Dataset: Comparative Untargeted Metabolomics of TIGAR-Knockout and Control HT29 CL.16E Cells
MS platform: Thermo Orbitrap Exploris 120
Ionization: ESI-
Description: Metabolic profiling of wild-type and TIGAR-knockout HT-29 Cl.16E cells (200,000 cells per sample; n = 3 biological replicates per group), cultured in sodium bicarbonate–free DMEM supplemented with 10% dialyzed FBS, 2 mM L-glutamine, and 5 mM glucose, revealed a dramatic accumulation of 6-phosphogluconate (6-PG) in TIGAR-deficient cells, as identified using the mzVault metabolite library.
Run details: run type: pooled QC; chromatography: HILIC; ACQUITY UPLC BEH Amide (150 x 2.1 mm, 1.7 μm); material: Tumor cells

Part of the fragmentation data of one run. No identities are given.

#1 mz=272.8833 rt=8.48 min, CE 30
116.9285 (100), 117.9285 (6), 201.0705 (2), 202.0788 (27), 202.1022 (1), 203.0864 (12), 254.8726 (6), 272.8835 (22)

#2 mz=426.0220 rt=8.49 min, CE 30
57.9219 (2), 61.9884 (8), 201.0719 (7), 202.0788 (100), 203.0862 (47), 292.7623 (2), 382.6695 (2)

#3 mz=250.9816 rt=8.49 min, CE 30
84.9909 (6), 94.9349 (3), 112.9455 (3), 144.0264 (3), 178.9841 (5), 196.9944 (22), 201.0719 (7), 202.0565 (3), 202.0788 (100), 202.1022 (5), 203.0863 (57), 232.8969 (8)

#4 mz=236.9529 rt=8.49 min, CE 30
53.9070 (1), 116.9286 (100), 117.9285 (9), 155.0945 (2), 162.9161 (2), 172.9583 (3), 176.9295 (2), 194.2330 (2), 194.9395 (4), 201.0714 (5), 202.0788 (59), 203.0862 (29), 217.9101 (3), 218.9155 (2)

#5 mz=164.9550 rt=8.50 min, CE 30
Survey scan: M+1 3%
77.0739 (1), 98.9632 (17), 121.0294 (13), 137.9407 (1), 149.0096 (6), 164.9549 (100)

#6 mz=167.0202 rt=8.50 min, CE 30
41.9985 (2), 68.9957 (6), 76.9699 (6), 94.9806 (4), 97.0407 (2), 106.9183 (2), 122.0332 (2), 124.0770 (2), 138.9526 (2), 148.9730 (100), 149.0086 (9), 149.9727 (6), 150.9890 (3), 167.0215 (13)

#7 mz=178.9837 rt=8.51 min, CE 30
56.9958 (3), 59.0134 (2), 60.0831 (2), 70.0834 (2), 86.0230 (2), 87.0091 (4), 117.0192 (3), 122.9672 (2), 140.9787 (3), 161.0458 (4), 178.9836 (100)

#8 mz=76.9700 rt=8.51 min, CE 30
76.9700 (100)

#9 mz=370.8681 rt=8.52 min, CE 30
105.1274 (1), 201.0710 (2), 202.0788 (43), 203.0862 (19), 210.8411 (1), 299.0082 (3), 352.8588 (13), 353.8560 (2), 370.8682 (100)

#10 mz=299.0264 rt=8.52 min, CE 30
61.9169 (2), 150.9891 (5), 201.0693 (3), 202.0788 (77), 203.0856 (35), 208.9780 (3), 241.0844 (3), 266.9642 (4), 282.9950 (85), 283.9961 (13), 299.0267 (100)

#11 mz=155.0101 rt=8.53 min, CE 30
93.0466 (92), 136.9380 (71), 137.0352 (100)

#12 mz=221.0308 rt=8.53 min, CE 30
76.9716 (1), 78.9591 (3), 178.9631 (3), 178.9837 (100), 179.9839 (5), 196.9941 (4), 201.0709 (2), 202.0788 (46), 203.0193 (1), 203.0865 (19), 207.1960 (1), 221.0308 (91)

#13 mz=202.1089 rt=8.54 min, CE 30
51.9430 (72), 73.1072 (66), 137.9408 (100), 169.7873 (77)

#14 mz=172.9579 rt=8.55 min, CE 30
76.9700 (2), 78.9590 (1), 154.9473 (100), 155.9469 (23), 156.9435 (8), 172.9580 (9)

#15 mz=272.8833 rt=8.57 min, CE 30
50.9603 (1), 97.0408 (2), 110.0361 (2), 116.9285 (100), 117.9289 (5), 122.0635 (1), 201.0712 (3), 202.0788 (45), 203.0856 (21), 206.1433 (1), 254.8727 (6), 272.8829 (22)

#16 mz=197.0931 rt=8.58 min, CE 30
126.0559 (9), 154.9473 (15), 159.0099 (1), 178.8943 (2), 178.9284 (1), 178.9836 (100), 179.9839 (9), 197.0937 (1)

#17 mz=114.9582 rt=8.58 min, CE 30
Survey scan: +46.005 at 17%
41.9986 (41), 54.8906 (31), 71.0140 (100), 71.0501 (49), 77.0122 (28), 85.0294 (61), 96.9769 (35), 97.0295 (34)

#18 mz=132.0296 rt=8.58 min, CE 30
71.0136 (44), 76.9703 (42), 94.9810 (31), 115.0039 (100), 115.0226 (29)

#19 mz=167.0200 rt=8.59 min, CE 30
41.9985 (3), 68.9957 (10), 76.9700 (10), 94.9807 (7), 122.0330 (3), 124.0769 (3), 136.0166 (2), 138.9527 (2), 148.9732 (100), 149.0090 (14), 149.9729 (8), 150.0098 (3), 150.9887 (4), 167.0219 (17)

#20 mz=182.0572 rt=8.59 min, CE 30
48.2652 (4), 54.7509 (4), 59.7948 (4), 64.6441 (4), 95.5042 (4), 112.9611 (100), 159.0102 (8)

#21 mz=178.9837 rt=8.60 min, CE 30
56.9958 (7), 87.0085 (8), 116.1209 (2), 122.9679 (2), 140.9778 (3), 161.0449 (5), 178.9838 (100)

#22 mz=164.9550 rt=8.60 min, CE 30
41.9986 (1), 98.9632 (18), 121.0296 (17), 149.0099 (7), 155.0730 (1), 164.9550 (100)

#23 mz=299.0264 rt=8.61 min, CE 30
116.9865 (2), 125.9757 (2), 150.9890 (7), 177.1877 (2), 201.0715 (4), 202.0788 (89), 203.0858 (44), 204.2199 (2), 241.0856 (3), 252.8503 (2), 266.9617 (4), 282.9951 (79), 283.9961 (9), 299.0265 (100)

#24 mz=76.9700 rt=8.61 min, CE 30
76.9700 (100)

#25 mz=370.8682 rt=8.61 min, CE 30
58.9091 (2), 61.9884 (5), 201.0713 (3), 202.0788 (81), 202.1022 (4), 203.0863 (36), 299.0104 (3), 352.8581 (9), 370.8692 (100)

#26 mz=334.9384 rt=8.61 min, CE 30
183.1670 (3), 201.0711 (7), 202.0550 (5), 202.0788 (100), 202.1022 (5), 203.0858 (53), 316.8697 (11), 316.9260 (26), 317.9289 (4), 334.9408 (61)

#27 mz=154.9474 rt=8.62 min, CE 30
41.8184 (1), 129.1841 (1), 134.9733 (2), 140.0093 (1), 154.9475 (100)

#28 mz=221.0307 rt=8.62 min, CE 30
78.9591 (2), 80.9655 (2), 178.9835 (100), 179.0042 (3), 179.9849 (6), 196.9935 (3), 201.0699 (4), 202.0788 (60), 203.0858 (27), 221.0305 (93)

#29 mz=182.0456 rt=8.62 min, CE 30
95.9770 (4), 112.9611 (100), 159.0098 (8)

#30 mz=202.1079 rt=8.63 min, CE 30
52.0045 (60), 57.0344 (97), 76.9297 (48), 85.0296 (55), 108.9373 (57), 137.9403 (100)

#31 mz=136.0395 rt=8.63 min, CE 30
41.9985 (2), 65.0145 (2), 65.9985 (2), 66.0097 (14), 76.9700 (7), 78.9593 (2), 93.0206 (7), 93.0343 (2), 94.9806 (54), 108.0314 (2), 109.0158 (2), 109.9420 (100), 110.9458 (2), 136.0405 (2)

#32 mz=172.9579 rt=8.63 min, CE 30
76.9698 (2), 78.9589 (1), 154.9472 (100), 155.9468 (22), 156.9434 (8), 172.9578 (9)

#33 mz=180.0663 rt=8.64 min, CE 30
87.0088 (12), 159.0092 (100)

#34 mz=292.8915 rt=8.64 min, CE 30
96.9599 (2), 202.0788 (17), 203.0853 (8), 221.0308 (1), 221.1548 (2), 236.1054 (2), 274.8809 (100), 275.8807 (11), 292.8925 (17)

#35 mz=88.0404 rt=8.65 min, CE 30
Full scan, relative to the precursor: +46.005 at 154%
41.0093 (9), 43.0190 (16), 68.9277 (9), 83.0943 (9), 88.0405 (100)

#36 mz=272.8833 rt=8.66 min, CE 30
54.0282 (2), 110.0360 (3), 116.9284 (100), 117.9287 (6), 133.8469 (3), 202.0788 (55), 203.0857 (23), 254.8741 (7), 272.8833 (27)

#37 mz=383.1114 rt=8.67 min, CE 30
61.9885 (11), 75.9696 (4), 108.9857 (4), 202.0788 (100), 203.0863 (44), 356.8712 (11)

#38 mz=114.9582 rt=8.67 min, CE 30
41.9986 (41), 71.0141 (100), 71.0504 (58), 97.0300 (65)

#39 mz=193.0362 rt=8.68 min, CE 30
157.0025 (100), 174.9002 (97)

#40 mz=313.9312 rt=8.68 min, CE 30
50.8998 (3), 56.9180 (3), 57.9335 (3), 61.9883 (100), 91.0222 (3), 114.9348 (3), 116.9286 (8), 127.9380 (3), 202.0788 (95), 203.0862 (36), 232.9259 (4), 236.8838 (3), 276.8790 (7), 294.8876 (4)

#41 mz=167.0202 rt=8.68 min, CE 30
41.9986 (5), 68.9957 (12), 76.9701 (13), 94.9806 (8), 97.0408 (3), 106.9183 (4), 112.0408 (5), 122.0333 (7), 124.0769 (5), 148.9733 (100), 149.0091 (15), 149.9724 (7), 150.9886 (5), 167.0224 (22)

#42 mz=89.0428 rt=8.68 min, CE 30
43.0190 (6), 73.0117 (4), 89.0428 (100)

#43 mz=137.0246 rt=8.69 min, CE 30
41.9986 (9), 55.9690 (4), 65.9986 (5), 66.0095 (27), 76.9698 (19), 78.9596 (4), 93.0207 (15), 94.9805 (100), 109.9420 (72), 111.9374 (68), 137.0268 (11)

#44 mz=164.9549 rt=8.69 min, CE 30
98.9633 (21), 121.0295 (25), 149.0093 (6), 164.9549 (100)

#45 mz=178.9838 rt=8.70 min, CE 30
56.9960 (4), 75.9755 (3), 82.0296 (4), 87.0090 (9), 140.9785 (5), 161.0458 (8), 178.9839 (100)

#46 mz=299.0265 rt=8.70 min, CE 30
150.9894 (7), 201.0706 (5), 202.0788 (86), 203.0863 (38), 241.0847 (3), 266.9660 (3), 282.9556 (5), 282.9952 (76), 283.9945 (9), 285.2819 (3), 299.0265 (100)

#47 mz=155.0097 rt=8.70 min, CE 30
154.0625 (1), 154.9474 (100), 155.0000 (1)

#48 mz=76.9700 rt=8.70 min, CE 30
76.9700 (100)

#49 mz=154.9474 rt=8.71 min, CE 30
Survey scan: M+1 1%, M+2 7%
85.0037 (1), 119.0839 (1), 134.9730 (3), 154.9474 (100)

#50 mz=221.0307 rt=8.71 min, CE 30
71.0847 (2), 78.9591 (3), 102.8934 (2), 177.0315 (2), 178.9837 (92), 179.9847 (6), 196.9940 (4), 201.0712 (2), 202.0788 (71), 203.0194 (3), 203.0865 (38), 221.0307 (100)

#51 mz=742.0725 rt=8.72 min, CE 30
202.0788 (100), 203.0862 (47), 221.8191 (2), 382.4260 (2)

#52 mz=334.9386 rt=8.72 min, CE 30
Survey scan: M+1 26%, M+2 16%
50.9413 (2), 201.0705 (5), 202.0788 (100), 203.0862 (50), 252.7245 (3), 316.8708 (6), 316.9291 (10), 317.9283 (3), 334.9417 (24)

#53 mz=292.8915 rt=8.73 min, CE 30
96.9604 (3), 173.1630 (1), 201.0728 (1), 202.0788 (46), 202.1024 (2), 203.0870 (23), 211.2190 (1), 220.1480 (1), 221.1550 (4), 236.1052 (6), 274.8811 (100), 275.8810 (13), 292.8932 (18)

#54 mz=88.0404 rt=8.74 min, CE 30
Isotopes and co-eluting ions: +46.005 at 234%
40.8597 (10), 43.0190 (22), 50.1074 (12), 62.5845 (12), 65.2376 (9), 71.8061 (11), 83.6213 (12), 88.0403 (100)

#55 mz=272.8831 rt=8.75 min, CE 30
97.0405 (4), 110.0357 (3), 116.9285 (62), 117.9288 (4), 201.0705 (5), 202.0788 (100), 203.0862 (48), 254.8732 (3), 262.8454 (3), 272.8837 (18)

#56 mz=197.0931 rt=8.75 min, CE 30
76.9700 (1), 126.0560 (17), 154.9472 (15), 159.0096 (3), 178.8937 (2), 178.9276 (2), 178.9836 (100), 179.9839 (9), 197.0934 (2)

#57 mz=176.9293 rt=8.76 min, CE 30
157.0023 (17), 157.9431 (21), 176.9292 (100)

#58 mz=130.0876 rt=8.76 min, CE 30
48.6777 (54), 130.0881 (100)

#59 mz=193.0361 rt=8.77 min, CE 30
80.9650 (27), 82.9382 (24), 157.0018 (100), 174.9013 (65)

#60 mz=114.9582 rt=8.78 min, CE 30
41.9986 (54), 71.0140 (100), 71.0503 (55), 84.9114 (29), 85.0298 (41), 92.0229 (29), 93.9749 (28), 96.9763 (54), 97.0295 (73)

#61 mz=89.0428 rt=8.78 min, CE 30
43.0190 (5), 60.9931 (2), 73.0115 (4), 89.0428 (100)

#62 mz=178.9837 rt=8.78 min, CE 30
56.9958 (9), 66.0100 (5), 87.0089 (8), 106.1465 (4), 122.9676 (6), 140.9784 (9), 176.9782 (4), 178.9836 (100)

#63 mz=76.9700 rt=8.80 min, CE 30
76.9700 (100)

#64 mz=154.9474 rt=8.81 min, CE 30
41.0170 (1), 41.9984 (1), 62.9369 (1), 113.0609 (2), 134.9730 (2), 154.9473 (100)

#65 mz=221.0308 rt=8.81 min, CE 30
56.9956 (5), 78.9588 (6), 100.1134 (2), 178.9835 (84), 179.9841 (7), 196.9940 (3), 201.0684 (3), 202.0788 (100), 203.0180 (3), 203.0861 (39), 217.7505 (3), 221.0303 (82)

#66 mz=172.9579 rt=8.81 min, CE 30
76.9699 (2), 154.9474 (100), 155.9470 (22), 156.9435 (8), 172.9579 (9)

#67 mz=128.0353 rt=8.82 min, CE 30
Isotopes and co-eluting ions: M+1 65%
41.9986 (57), 56.0560 (27), 58.9940 (100), 68.9958 (60), 82.0295 (35), 85.0300 (35), 99.9942 (96), 128.0357 (85)

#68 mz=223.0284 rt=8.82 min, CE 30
71.0505 (3), 126.0560 (20), 130.0405 (3), 169.0889 (3), 179.9842 (8), 180.9816 (6), 196.9473 (9), 201.0718 (6), 202.0788 (100), 203.0858 (40), 223.0284 (96)

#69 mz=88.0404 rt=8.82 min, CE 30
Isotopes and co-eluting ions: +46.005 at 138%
43.0189 (22), 59.0140 (14), 88.0404 (100)

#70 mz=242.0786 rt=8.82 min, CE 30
93.0179 (5), 99.0449 (3), 126.0562 (6), 137.0974 (3), 170.0827 (3), 197.0157 (3), 198.1126 (17), 201.0704 (6), 202.0788 (100), 202.1020 (5), 203.0864 (51), 223.1091 (5), 225.0253 (7), 226.0296 (3)

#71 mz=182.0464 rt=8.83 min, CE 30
46.9674 (4), 112.9611 (100), 159.0101 (8), 161.9831 (4)

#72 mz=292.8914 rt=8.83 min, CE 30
57.0810 (2), 70.9697 (2), 96.9606 (3), 201.0709 (4), 202.0552 (4), 202.0788 (72), 203.0861 (31), 220.1473 (3), 221.0330 (2), 221.1547 (10), 236.1053 (9), 274.8811 (100), 275.8800 (12), 292.8933 (17)

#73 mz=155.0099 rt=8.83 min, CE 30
154.9043 (1), 154.9474 (100)

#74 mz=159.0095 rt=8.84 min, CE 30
44.9231 (4), 63.0955 (4), 66.0104 (4), 113.0616 (5), 119.0169 (61), 129.0567 (11), 133.0265 (19), 134.9734 (11), 159.0098 (100)

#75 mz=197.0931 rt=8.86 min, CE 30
76.9699 (1), 126.0560 (17), 154.9473 (14), 155.9470 (1), 159.0097 (4), 178.8938 (2), 178.9280 (2), 178.9836 (100), 179.9839 (8), 181.0060 (2), 197.0930 (2)

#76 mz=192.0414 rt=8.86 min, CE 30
44.8308 (16), 45.3095 (15), 62.6699 (17), 80.9652 (27), 97.6547 (15), 157.0020 (100), 174.9011 (45), 177.6226 (19)

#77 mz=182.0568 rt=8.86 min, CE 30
112.9610 (100), 142.9937 (3), 159.0095 (10), 165.8467 (4)

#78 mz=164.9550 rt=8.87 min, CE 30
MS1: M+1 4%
43.9713 (1), 46.0512 (1), 65.9648 (2), 98.9631 (20), 121.0295 (52), 122.0337 (2), 149.0090 (8), 164.9549 (100)

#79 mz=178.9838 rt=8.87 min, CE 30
56.9959 (11), 86.0466 (5), 122.9676 (6), 140.9780 (13), 141.8512 (5), 150.8481 (6), 161.0449 (10), 178.9833 (100)

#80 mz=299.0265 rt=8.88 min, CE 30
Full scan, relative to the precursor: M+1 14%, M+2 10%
71.9671 (3), 99.9267 (3), 150.9890 (3), 202.0551 (5), 202.0788 (79), 203.0857 (37), 230.0443 (3), 241.0854 (7), 243.0122 (3), 266.9630 (4), 281.0165 (6), 282.9949 (84), 283.9966 (9), 299.0262 (100)

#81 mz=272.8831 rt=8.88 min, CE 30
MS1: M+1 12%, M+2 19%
97.0402 (5), 110.0364 (4), 116.9285 (61), 119.9995 (3), 202.0788 (100), 203.0864 (52), 230.0237 (3), 254.8714 (4), 272.8828 (15)

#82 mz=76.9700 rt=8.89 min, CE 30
58.9011 (1), 76.9700 (100)

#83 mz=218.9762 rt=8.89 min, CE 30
119.9761 (3), 137.9870 (3), 146.8277 (3), 151.0496 (3), 176.9293 (5), 182.1518 (2), 202.0788 (100), 203.0865 (42), 217.0676 (3), 218.9764 (54)

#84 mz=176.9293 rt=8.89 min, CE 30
157.0021 (48), 157.9431 (18), 174.0192 (16), 174.8374 (18), 176.9284 (100)

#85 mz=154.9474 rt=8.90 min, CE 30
41.9986 (2), 113.0612 (3), 134.9729 (3), 154.9474 (100)

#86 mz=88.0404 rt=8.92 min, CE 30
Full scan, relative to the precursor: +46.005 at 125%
41.0034 (5), 41.9986 (3), 43.0190 (11), 44.0144 (4), 59.0139 (4), 60.9752 (3), 73.0113 (4), 88.0405 (100)

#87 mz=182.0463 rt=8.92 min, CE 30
83.0265 (4), 112.9610 (100), 131.8423 (3), 159.0098 (12)

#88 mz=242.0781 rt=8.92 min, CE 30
58.0299 (3), 93.0184 (4), 126.0565 (8), 137.0973 (4), 184.0153 (3), 198.1130 (16), 201.0700 (3), 202.0553 (5), 202.0788 (100), 202.1022 (6), 203.0863 (48), 223.1099 (8), 225.0258 (4)

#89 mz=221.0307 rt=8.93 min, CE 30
56.9961 (6), 178.9837 (76), 179.0039 (3), 179.9845 (4), 202.0788 (100), 203.0208 (3), 203.0858 (43), 221.0309 (68)

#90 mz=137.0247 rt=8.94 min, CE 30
41.9985 (3), 65.9984 (4), 66.0097 (16), 76.9699 (6), 78.9590 (3), 93.0207 (5), 93.0345 (4), 94.0044 (2), 94.9805 (41), 109.0158 (2), 109.9420 (100), 110.9462 (6), 111.9374 (94), 137.0261 (7)

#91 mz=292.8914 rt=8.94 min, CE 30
96.9604 (9), 116.1040 (2), 188.1698 (2), 202.0788 (92), 202.1022 (4), 203.0864 (47), 220.1483 (4), 221.1546 (15), 236.1057 (19), 244.1463 (3), 274.8809 (100), 275.8802 (10), 292.8936 (15)
